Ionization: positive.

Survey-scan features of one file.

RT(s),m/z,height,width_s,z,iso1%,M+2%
741,366.316,4.7e1,11,-,-,-
741,115.963,3.6e1,4,-,-,-
742,139.987,7.3e1,10,-,-,-
743,424.356,3.9e1,12,-,-,-
744,279.159,3.6e1,12,-,-,-
744,277.180,4.2e1,12,-,-,-
745,130.010,4.1e1,8,-,-,-
745,113.964,5.7e1,55,-,-,-
746,512.416,3.7e1,11,-,-,-
746,454.371,5.3e1,7,-,-,-
748,335.276,5.1e1,3,-,-,-
748,102.508,5.0e1,208,-,-,-
748,572.438,4.1e1,10,-,-,-
748,468.382,3.5e1,2,-,-,-
749,396.338,4.8e1,5,-,-,-
751,149.953,6.3e1,83,-,-,-
751,484.377,7.0e1,8,-,-,-
752,158.962,7.3e1,16,-,-,-
756,335.281,3.7e1,3,-,-,-
756,113.015,3.6e1,39,-,-,-
757,130.008,4.7e1,25,-,-,-
757,112.517,3.5e1,36,-,-,-
758,186.969,5.8e1,2,-,-,-
759,572.434,3.8e1,5,-,-,-
759,410.344,4.9e1,14,-,-,-
759,528.407,4.6e1,8,-,-,-
760,556.438,5.0e1,11,-,-,-
761,484.385,6.2e1,16,-,-,-
761,182.971,4.3e1,3,-,-,-
761,366.316,3.5e1,4,-,-,-
761,498.399,3.5e1,5,-,-,-
761,141.982,3.8e1,11,-,-,-
762,335.278,3.7e1,5,-,-,-
764,279.161,5.0e1,13,1,22,-
765,512.412,5.3e1,28,1,42,-
765,184.985,6.9e1,39,-,-,-
765,130.008,3.5e1,42,-,-,-
766,158.962,6.2e1,25,-,-,-
766,556.436,4.7e1,15,-,-,-
767,528.406,4.7e1,5,-,-,-
768,454.370,4.1e1,9,-,-,-
768,141.959,5.7e1,25,-,-,-
768,205.083,4.2e1,9,-,-,-
768,410.353,4.1e1,5,-,-,-
768,366.318,3.5e1,10,-,-,-
769,468.386,5.1e1,38,-,-,-
770,454.379,4.7e1,4,-,-,-
770,424.360,3.7e1,9,-,-,-
771,335.279,3.9e1,7,-,-,-
774,600.460,3.5e1,14,-,-,-
776,424.365,4.2e1,10,-,-,-
777,440.361,5.3e1,8,-,-,-
777,454.375,4.6e1,5,-,-,-
778,484.388,5.8e1,9,-,-,-
780,528.412,5.4e1,18,-,-,-
781,380.331,3.6e1,5,-,-,-
782,410.351,4.8e1,4,-,-,-
783,186.972,5.1e1,6,-,-,-
783,424.355,4.3e1,5,-,-,-
784,410.357,5.6e1,8,-,-,-
784,143.962,4.5e1,7,-,-,-
785,184.985,8.6e1,12,-,-,-
786,228.229,4.3e1,24,-,-,-
786,141.984,3.9e1,4,-,-,-
787,512.404,4.3e1,5,-,-,-
787,614.488,3.7e1,9,-,-,-
787,526.427,3.7e1,8,-,-,-
787,154.967,3.7e1,4,-,-,-
787,528.406,4.5e1,6,-,-,-
787,165.989,3.8e1,8,-,-,-
788,396.346,5.0e1,8,-,-,-
788,153.956,3.8e1,6,-,-,-
788,141.982,4.3e1,5,-,-,-
788,141.959,4.1e1,14,-,-,-
789,440.360,5.4e1,3,-,-,-
789,454.367,4.0e1,5,-,-,-
790,184.987,9.1e1,3,-,-,-
791,634.454,3.5e1,9,-,-,-
792,424.366,4.4e1,7,-,-,-
792,678.483,3.9e1,9,-,-,-
793,410.361,5.6e1,3,1,38,-
793,186.972,5.3e1,6,-,-,-
794,590.427,3.7e1,28,-,-,-
795,528.411,5.4e1,7,-,-,-
795,158.966,5.0e1,5,-,-,-
795,396.349,4.5e1,7,-,-,-
797,223.988,4.2e1,37,-,-,-
797,512.400,3.5e1,4,-,-,-
798,526.435,4.6e1,13,-,-,-
800,570.450,4.5e1,4,-,-,-
800,454.367,4.2e1,3,-,-,-
800,658.504,3.6e1,11,-,-,-
800,165.987,3.6e1,21,-,-,-
801,396.342,4.5e1,6,-,-,-
801,424.371,5.3e1,10,-,-,-
803,158.962,5.1e1,26,-,-,-
804,149.954,5.8e1,33,-,-,-
805,526.428,5.1e1,13,-,-,-
805,570.447,4.4e1,3,-,-,-
805,153.954,3.6e1,25,-,-,-
806,440.356,5.7e1,16,-,-,-
806,223.986,4.7e1,9,-,-,-
806,512.413,3.7e1,4,-,-,-
807,139.988,9.8e1,67,-,-,-
807,482.405,4.2e1,9,-,-,-
807,143.961,6.0e1,32,-,-,-
807,149.023,4.0e1,17,-,-,-
808,182.964,7.4e1,51,-,-,-
808,396.344,4.7e1,3,-,-,-
810,141.982,4.9e1,7,-,-,-
810,329.159,4.5e1,8,-,-,-
812,614.476,5.6e1,21,-,-,-
812,158.967,5.3e1,13,-,-,-
812,440.353,5.1e1,4,-,-,-
813,156.994,3.7e1,7,-,-,-
813,424.368,5.2e1,5,-,-,-
813,482.414,4.1e1,4,-,-,-
814,484.383,6.6e1,37,-,-,-
814,614.488,5.3e1,5,-,-,-
814,422.376,4.2e1,7,-,-,-
814,151.956,3.7e1,5,-,-,-
814,639.277,9.4e1,15,-,-,-
814,656.287,4.2e1,5,-,-,-
816,186.976,5.9e1,9,-,-,-
816,655.283,5.1e1,5,-,-,-
816,396.345,4.5e1,4,-,-,-
816,410.363,7.2e1,17,-,-,-
816,336.321,7.0e1,7,1,26,-
816,640.278,4.9e1,13,1,27,-
818,182.965,8.2e1,4,-,-,-
818,404.233,3.6e1,5,-,-,-
819,329.154,5.2e1,7,-,-,-
819,468.384,5.0e1,5,-,-,-
820,484.381,6.3e1,7,-,-,-
820,329.160,5.8e1,7,1,23,-
820,657.289,4.1e1,15,-,-,-
820,422.369,3.9e1,12,-,-,-
820,145.956,3.9e1,5,-,-,-
820,639.281,9.9e1,7,-,-,-
820,512.413,5.6e1,27,-,-,-
820,141.984,5.5e1,12,-,-,-
820,243.884,3.7e1,14,-,-,-
821,403.231,8.3e1,18,-,-,-
821,336.326,8.1e1,7,-,-,-
821,425.213,3.8e1,11,-,-,-
821,790.594,7.1e1,13,-,-,-
822,101.070,6.0e1,51,-,-,-
822,408.362,3.9e1,23,-,-,-
822,791.587,3.7e1,8,-,-,-
823,440.357,6.2e1,6,-,-,-
824,182.961,8.3e1,13,-,-,-
824,512.403,4.5e1,6,-,-,-
824,396.346,3.7e1,12,-,-,-
824,746.561,8.6e1,14,-,-,-
824,186.978,5.8e1,5,-,-,-
825,335.276,4.0e1,25,-,-,-
826,747.574,3.9e1,3,-,-,-
826,158.969,3.6e1,5,-,-,-
826,263.234,3.9e1,5,-,-,-
827,410.362,7.1e1,3,-,-,-
827,657.285,5.4e1,7,-,-,-
827,659.511,5.1e1,12,-,-,-
827,149.955,4.9e1,6,-,-,-
827,448.391,3.9e1,10,-,-,-
828,454.374,4.7e1,4,-,-,-
828,223.989,5.8e1,32,-,-,-
828,656.284,4.2e1,10,-,-,-
828,747.559,3.6e1,5,-,-,-
829,614.478,8.0e1,10,-,-,-
829,528.413,5.7e1,23,-,-,-
829,153.954,3.7e1,19,-,-,-
829,263.238,4.1e1,11,-,-,-
830,747.576,4.2e1,4,-,-,-
830,452.402,3.9e1,8,-,-,-
830,614.487,1.2e2,4,-,-,-
830,336.328,7.6e1,4,-,-,-
830,141.980,7.3e1,3,-,-,-
830,484.382,7.0e1,5,-,-,-
831,410.358,6.1e1,4,-,-,-
831,186.977,5.0e1,3,-,-,-
831,394.343,4.2e1,9,-,-,-
832,528.419,6.2e1,5,-,-,-
832,571.458,4.4e1,9,-,-,-
832,834.617,5.9e1,25,1,53,-
832,572.447,4.0e1,4,-,-,-
832,615.484,4.0e1,10,-,-,-
833,790.591,8.4e1,17,-,-,-
834,639.279,4.0e1,6,-,-,-
834,572.438,4.6e1,9,-,-,-
834,655.274,3.6e1,13,-,-,-
835,186.981,5.9e1,6,-,-,-
835,512.409,4.9e1,11,-,-,-
836,280.262,1.2e2,21,-,-,-
836,149.953,5.9e1,10,-,-,-
836,703.532,5.2e1,3,-,-,-
836,791.594,4.7e1,16,-,-,-
836,454.371,4.6e1,3,-,-,-
836,396.334,4.3e1,8,-,-,-
836,656.278,3.9e1,18,-,-,-
837,702.537,1.2e2,32,-,-,-
